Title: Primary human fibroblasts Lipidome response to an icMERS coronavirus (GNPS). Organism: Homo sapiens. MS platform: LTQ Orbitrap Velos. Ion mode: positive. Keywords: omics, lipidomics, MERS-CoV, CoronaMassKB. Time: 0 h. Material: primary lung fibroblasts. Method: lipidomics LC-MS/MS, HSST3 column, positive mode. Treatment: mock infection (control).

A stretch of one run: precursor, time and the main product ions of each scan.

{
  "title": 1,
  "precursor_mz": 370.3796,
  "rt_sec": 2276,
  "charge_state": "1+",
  "data": [[128.9872,0.09],[147.0721,0.09],[185.1478,0.03],[203.2057,0.04],[227.2101,0.03],[241.0381,0.13],[245.1521,0.04],[259.1497,0.50],[268.3039,0.03],[283.0981,0.04],[285.8339,0.02],[287.1958,0.02],[309.0365,0.03],[311.1733,0.04],[315.3399,0.04],[318.3406,0.02],[326.2758,0.03],[327.3020,0.03],[335.3756,0.09],[336.3394,0.07],[339.3475,0.04],[353.3395,0.73],[355.0117,1.00],[356.0583,0.02]]
}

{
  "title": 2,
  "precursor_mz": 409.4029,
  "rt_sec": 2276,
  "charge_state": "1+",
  "data": [[95.0853,0.58],[97.1009,0.60],[99.0801,0.09],[109.1008,0.91],[111.1164,0.66],[113.0958,0.12],[114.0907,0.13],[121.1007,0.14],[123.1164,1.00],[125.1320,0.31],[127.1112,0.13],[137.1319,0.58],[139.1113,0.10],[141.1266,0.10],[143.0807,0.12],[149.1318,0.23],[151.1475,0.53],[163.1471,0.15],[165.1631,0.31],[171.1486,0.22],[177.1631,0.11],[179.1783,0.15],[191.1779,0.17],[193.1941,0.09],[205.1943,0.09],[207.2100,0.10],[233.2251,0.10],[391.3916,0.15]]
}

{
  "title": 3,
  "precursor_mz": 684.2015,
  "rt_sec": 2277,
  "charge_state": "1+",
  "data": [[147.0651,0.03],[149.0441,0.44],[167.0547,0.12],[207.0313,0.03],[221.0830,0.34],[223.0625,0.06],[225.0417,0.39],[239.0936,0.23],[266.9973,0.04],[281.0504,0.12],[285.0085,0.34],[299.0605,0.21],[324.9852,0.06],[341.0163,0.45],[342.9958,0.02],[344.9754,0.02],[355.0681,0.34],[359.0269,1.00],[400.9824,0.11],[418.9928,0.09],[429.0861,0.07],[474.9985,0.04]]
}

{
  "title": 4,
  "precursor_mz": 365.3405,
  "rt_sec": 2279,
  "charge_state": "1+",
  "data": [[95.0853,0.54],[97.1009,0.34],[109.1009,0.84],[111.0800,0.16],[111.1165,0.29],[113.0594,0.92],[123.0801,0.33],[123.1164,0.85],[127.0748,0.28],[137.0955,0.33],[137.1319,0.68],[141.0904,0.20],[149.1316,0.14],[151.1110,0.24],[151.1475,0.51],[155.1061,0.36],[165.1269,0.16],[165.1630,0.29],[169.1214,0.21],[179.1423,0.22],[179.1785,0.19],[193.1575,0.14],[193.1944,0.14],[197.1526,0.21],[294.2777,0.14],[319.3349,0.28],[347.3283,0.31],[365.3364,1.00]]
}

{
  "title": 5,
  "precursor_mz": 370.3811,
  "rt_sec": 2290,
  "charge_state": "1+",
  "data": [[124.1131,0.05],[310.3529,0.02],[314.3155,0.12],[324.3475,0.03],[328.1652,0.03],[334.3038,0.19],[335.3007,0.09],[352.3206,1.00],[353.2723,0.10]]
}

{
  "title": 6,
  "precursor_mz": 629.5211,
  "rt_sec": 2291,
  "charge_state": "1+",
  "data": [[363.2730,0.02],[431.3350,0.20],[461.3333,0.03],[475.3976,0.07],[487.3975,0.02],[500.4063,0.01],[517.3956,0.38],[543.4595,0.07],[556.4683,0.01],[557.4732,0.01],[614.4963,0.02],[629.5197,1.00]]
}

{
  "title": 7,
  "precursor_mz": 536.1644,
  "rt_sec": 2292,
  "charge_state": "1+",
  "data": [[147.0650,0.03],[149.0443,0.52],[167.0549,0.14],[221.0834,0.11],[223.0628,0.10],[225.0423,0.04],[239.0941,0.07],[281.0503,0.59],[299.0609,1.00],[326.9644,0.05],[341.0166,0.09],[344.9751,0.22],[355.0685,0.02],[359.0273,0.16],[415.0352,0.45],[503.1038,0.03]]
}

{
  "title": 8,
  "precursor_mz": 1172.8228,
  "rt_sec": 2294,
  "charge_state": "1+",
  "data": [[255.3051,1.00],[287.1819,0.02],[299.3532,0.02],[359.4433,0.06],[387.4367,0.05],[403.3973,0.03],[421.4393,0.03],[427.3888,0.02],[453.4572,0.02],[619.6949,0.02],[645.6545,0.02],[663.6298,0.02],[751.6860,0.03],[795.5963,0.02],[859.0117,0.03],[901.7759,0.03],[929.8478,0.04],[1155.1814,0.11],[1156.0037,0.57]]
}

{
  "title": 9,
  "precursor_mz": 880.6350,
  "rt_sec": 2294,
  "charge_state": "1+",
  "data": [[111.0437,0.03],[171.1372,0.16],[227.1995,1.00],[283.2621,0.16]]
}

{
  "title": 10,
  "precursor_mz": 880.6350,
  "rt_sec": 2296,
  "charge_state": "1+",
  "data": [[227.1407,1.00],[228.0170,0.02],[255.2740,0.03],[283.2235,0.21],[793.5428,0.10],[862.8353,0.06],[863.6847,0.18]]
}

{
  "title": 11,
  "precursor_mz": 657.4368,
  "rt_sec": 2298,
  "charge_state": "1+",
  "data": [[354.2030,0.07],[472.5060,0.11],[509.2929,0.08],[511.3830,0.08],[527.4543,0.07],[529.5319,0.11],[537.6926,0.15],[541.6149,0.07],[546.5011,0.08],[559.5448,0.08],[563.4816,0.08],[572.6433,0.14],[581.5554,0.12],[583.5682,0.09],[597.4464,0.17],[598.5717,0.10],[599.5833,0.15],[600.4692,0.08],[605.0692,0.07],[611.6809,0.10],[613.4883,0.15],[614.3808,0.07],[621.7123,0.12],[622.3796,0.12],[625.7352,0.16],[633.9891,0.15],[639.5358,1.00],[640.5198,0.34]]
}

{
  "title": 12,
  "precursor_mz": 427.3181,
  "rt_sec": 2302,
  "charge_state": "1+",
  "data": [[129.0598,0.09],[185.1937,0.26],[203.1537,0.06],[217.2160,0.16],[255.1212,0.04],[267.1987,0.04],[269.1811,1.00],[287.2756,0.26],[295.2917,0.06],[297.2399,0.12],[301.3538,0.09],[314.7479,0.04],[315.3700,0.67],[325.0630,0.08],[327.3484,0.95],[328.0231,0.06],[329.3266,0.07],[343.3509,0.09],[353.4019,0.07],[355.3576,0.06],[367.3918,0.20],[369.3661,0.06],[371.3625,0.37],[391.3936,0.08],[397.3921,0.17],[399.4586,0.06],[409.3499,0.98],[410.3877,0.23]]
}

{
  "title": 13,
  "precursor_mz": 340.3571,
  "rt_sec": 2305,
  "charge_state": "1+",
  "data": [[282.3003,0.03],[296.3262,0.22],[310.3111,0.09],[312.3484,1.00],[322.3799,0.15],[323.3312,0.05]]
}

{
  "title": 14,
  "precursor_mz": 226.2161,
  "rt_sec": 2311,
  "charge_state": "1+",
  "data": [[86.0939,0.37],[123.1660,0.05],[150.1732,0.44],[150.8881,0.04],[152.0688,0.03],[162.0340,0.03],[166.1028,0.60],[167.1944,1.00],[168.1135,0.18],[180.1823,0.03],[181.0421,0.02],[183.1994,0.04],[193.2486,0.08],[194.2492,0.04],[195.2268,0.02],[198.1871,0.04],[208.2184,0.45],[209.2435,0.31]]
}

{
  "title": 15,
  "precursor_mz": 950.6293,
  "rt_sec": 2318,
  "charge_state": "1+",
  "data": [[106.8917,0.05],[171.1370,1.00],[191.8688,0.04],[205.1256,0.04],[205.7824,0.04],[286.9883,0.34],[287.9906,0.04],[309.2773,0.82],[468.5604,0.04],[543.2864,0.08],[622.9759,0.04],[832.3255,0.04]]
}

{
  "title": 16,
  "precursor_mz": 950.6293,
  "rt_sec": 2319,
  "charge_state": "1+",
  "data": [[259.1432,0.09],[286.9383,0.10],[309.2962,0.18],[637.5385,0.08],[668.4741,0.07],[709.4937,0.10],[729.5861,0.06],[747.4148,0.27],[765.3538,0.73],[766.2839,0.07],[785.6101,0.32],[803.5037,0.73],[820.9615,0.14],[821.5740,1.00],[822.1764,0.12],[841.5752,0.60],[849.6979,0.06],[859.5746,0.38],[863.4866,0.07],[865.6111,0.18],[866.4690,0.08],[890.9280,0.12],[897.7399,0.64],[906.6674,0.06],[914.7739,0.06],[915.7096,0.25],[932.8254,0.13],[933.7670,0.15]]
}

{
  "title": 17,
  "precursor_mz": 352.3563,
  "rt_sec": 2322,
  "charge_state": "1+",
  "data": [[95.0875,0.03],[123.0672,0.06],[125.1437,0.05],[138.1111,0.03],[139.0589,0.04],[170.1613,0.06],[184.1848,0.14],[198.1996,0.13],[207.0516,0.04],[208.2252,0.06],[212.2259,0.11],[226.1814,0.11],[240.1716,0.20],[254.2585,0.17],[264.2247,0.03],[265.2928,0.03],[268.3106,0.19],[282.2982,0.16],[294.2716,0.06],[295.3224,0.06],[296.3166,0.25],[297.1872,0.03],[306.2946,0.07],[308.2858,0.03],[316.3293,0.07],[317.2690,0.04],[334.2834,1.00],[335.2786,0.20]]
}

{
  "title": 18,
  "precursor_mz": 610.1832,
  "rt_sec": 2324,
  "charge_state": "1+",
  "data": [[149.0443,0.20],[167.0549,0.06],[221.0834,0.28],[225.0421,0.03],[239.0939,0.17],[266.9980,0.05],[281.0503,0.14],[285.0088,0.35],[299.0608,0.24],[344.9748,0.06],[355.0686,1.00],[400.9836,0.12],[415.0352,0.10],[418.9939,0.08]]
}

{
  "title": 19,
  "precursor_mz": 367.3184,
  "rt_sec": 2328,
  "data": [[111.0872,0.05],[123.0958,0.04],[137.1501,0.06],[149.1033,0.09],[153.1535,0.04],[163.1642,0.05],[179.2148,0.04],[191.1121,0.11],[205.1302,0.04],[213.2640,0.04],[227.2140,0.04],[233.2736,0.04],[241.2136,0.06],[255.2365,0.04],[268.2937,0.06],[269.2867,0.06],[283.3028,0.06],[307.2999,0.06],[309.3385,0.07],[311.3203,0.10],[321.3650,0.07],[323.2642,0.04],[325.2603,0.04],[331.3418,0.31],[335.2887,0.04],[339.4219,0.10],[349.3436,1.00],[350.2448,0.05]]
}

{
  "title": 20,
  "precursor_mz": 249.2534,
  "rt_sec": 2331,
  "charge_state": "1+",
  "data": [[118.1351,0.24],[132.0947,1.00],[203.2305,0.02],[231.2290,0.12]]
}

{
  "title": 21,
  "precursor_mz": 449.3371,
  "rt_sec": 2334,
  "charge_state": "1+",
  "data": [[123.1320,0.06],[139.1674,0.04],[165.1222,0.04],[193.2415,0.03],[219.2507,0.04],[289.7609,0.03],[293.3277,0.03],[303.3105,0.03],[309.2886,0.03],[337.3400,0.03],[362.3712,0.03],[371.2916,0.07],[373.4588,0.03],[387.3366,0.03],[389.4271,0.09],[391.4158,0.11],[393.3892,0.04],[403.4198,0.05],[405.4739,0.04],[407.4745,0.03],[413.3826,0.09],[414.3599,0.05],[419.4156,0.33],[420.4004,0.03],[421.3754,0.03],[431.4148,1.00],[432.4352,0.11],[433.3549,0.04]]
}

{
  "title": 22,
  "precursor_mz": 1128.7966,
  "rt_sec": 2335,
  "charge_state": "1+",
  "data": [[227.2604,0.13],[255.2351,1.00],[256.1514,0.09],[299.3533,0.05],[359.3409,0.04],[403.4629,0.03],[409.3452,0.03],[487.4947,0.03],[515.5964,0.04],[531.5370,0.04],[541.4004,0.02],[559.6845,0.02],[782.5914,0.02],[857.7186,0.04],[884.8602,0.03],[885.9274,0.04],[929.9668,0.02],[1110.8412,0.09],[1112.0469,0.47]]
}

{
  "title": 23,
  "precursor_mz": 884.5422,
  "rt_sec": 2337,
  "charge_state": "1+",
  "data": [[127.8864,0.05],[171.1371,0.08],[184.0724,0.13],[215.1105,0.05],[227.1994,1.00],[255.2310,0.08],[283.2643,0.07],[284.1613,0.05],[316.1341,0.05],[323.9019,0.06],[400.2849,0.05],[781.5147,0.07],[797.5063,0.24]]
}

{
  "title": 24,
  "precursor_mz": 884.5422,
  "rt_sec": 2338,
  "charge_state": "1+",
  "data": [[227.2083,0.37],[362.2625,0.11],[465.2847,0.08],[467.3770,0.08],[545.9156,0.11],[563.8220,0.11],[642.8680,0.08],[645.4644,0.09],[693.5863,0.08],[699.6628,0.17],[771.6609,0.09],[789.6969,0.12],[791.3044,0.09],[797.6127,1.00],[798.7286,0.10],[799.6357,0.30],[800.3420,0.09],[820.6746,0.19],[823.6266,0.08],[824.7968,0.13],[825.7419,0.15],[826.6558,0.20],[848.5427,0.28],[849.4149,0.10],[853.4247,0.16],[858.4207,0.18],[866.4232,0.48],[867.6704,0.55]]
}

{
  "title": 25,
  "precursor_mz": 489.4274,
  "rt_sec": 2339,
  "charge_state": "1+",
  "data": [[293.2615,0.06],[295.2673,0.04],[321.3584,0.04],[323.1644,0.05],[341.2749,0.04],[357.2461,0.04],[361.1703,0.06],[369.2900,0.04],[377.3192,0.10],[401.1269,0.10],[404.1580,0.04],[405.2691,0.04],[415.3720,0.06],[419.4350,0.04],[427.5059,0.04],[429.4500,0.13],[431.4422,0.14],[432.3411,0.14],[433.3426,0.72],[434.2435,0.04],[443.5000,0.05],[445.1733,0.09],[446.2026,0.03],[453.4705,0.09],[454.5345,0.04],[471.5621,1.00],[472.4701,0.63],[481.1680,0.05]]
}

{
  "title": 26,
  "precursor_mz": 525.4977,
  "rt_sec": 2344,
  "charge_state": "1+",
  "data": [[98.0960,0.20],[106.8944,0.23],[123.0410,0.29],[129.9279,0.18],[138.8161,0.17],[181.8039,0.17],[184.0724,0.95],[191.0284,0.19],[197.1138,0.20],[255.1192,1.00],[268.2982,0.52],[296.3297,0.65],[302.3530,0.21],[319.9659,0.18],[326.0909,0.20],[346.7529,0.15],[346.7788,0.15],[363.3724,0.31],[415.1757,0.17],[427.1794,0.22],[440.6981,0.18],[469.1130,0.38]]
}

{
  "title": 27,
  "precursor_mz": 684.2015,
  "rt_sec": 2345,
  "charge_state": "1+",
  "data": [[147.0647,0.03],[149.0443,0.45],[167.0549,0.12],[207.0309,0.02],[221.0835,0.38],[223.0628,0.06],[225.0421,0.42],[239.0939,0.22],[266.9977,0.03],[281.0500,0.11],[285.0087,0.36],[299.0610,0.23],[324.9855,0.06],[341.0168,0.55],[342.9963,0.04],[344.9763,0.03],[355.0685,0.35],[359.0273,1.00],[400.9833,0.12],[418.9943,0.08],[429.0867,0.06],[475.0035,0.04],[552.6050,0.04]]
}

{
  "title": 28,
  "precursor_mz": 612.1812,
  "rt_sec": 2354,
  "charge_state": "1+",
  "data": [[149.0443,0.71],[150.0435,0.09],[151.0410,0.13],[167.0548,0.20],[221.0835,0.58],[222.0838,0.15],[223.0795,0.24],[239.0937,0.37],[240.0943,0.09],[241.0900,0.16],[266.9987,0.14],[281.0502,0.26],[283.0475,0.22],[285.0088,1.00],[286.0085,0.37],[287.0056,0.72],[299.0609,0.44],[300.0610,0.19],[301.0579,0.35],[344.9731,0.11],[346.9743,0.16],[355.0684,0.61],[356.0686,0.28],[357.0664,0.82],[400.9825,0.08],[401.9847,0.09],[402.9811,0.29],[420.9897,0.20]]
}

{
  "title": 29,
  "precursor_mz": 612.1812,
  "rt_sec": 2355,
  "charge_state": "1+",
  "data": [[221.1424,0.05],[281.1334,0.03],[282.1786,0.02],[283.1129,0.04],[355.0892,0.56],[356.0923,0.37],[357.0930,1.00],[358.0162,0.03],[371.1572,0.05],[372.2212,0.03],[373.2114,0.05],[523.7501,0.02],[552.2416,0.03],[554.4882,0.02],[555.6310,0.03],[579.1464,0.10],[593.5602,0.05],[594.6558,0.12],[595.5089,0.13]]
}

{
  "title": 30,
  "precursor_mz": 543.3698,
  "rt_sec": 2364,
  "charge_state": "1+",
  "data": [[309.2547,0.05],[371.1349,0.06],[385.3101,0.07],[394.1935,0.05],[403.3990,0.06],[405.4638,0.06],[431.3195,0.05],[439.4170,0.05],[457.5476,0.05],[458.3384,0.07],[466.6726,0.05],[467.5574,0.07],[469.5147,0.10],[470.5691,0.07],[483.3294,0.25],[485.3303,0.17],[487.3855,0.34],[496.5660,0.14],[499.4645,0.05],[500.2350,0.05],[507.5532,0.06],[508.4435,0.20],[513.2947,0.08],[524.7575,0.05],[525.5550,1.00],[526.4664,0.45],[527.3250,0.07],[534.8981,0.15]]
}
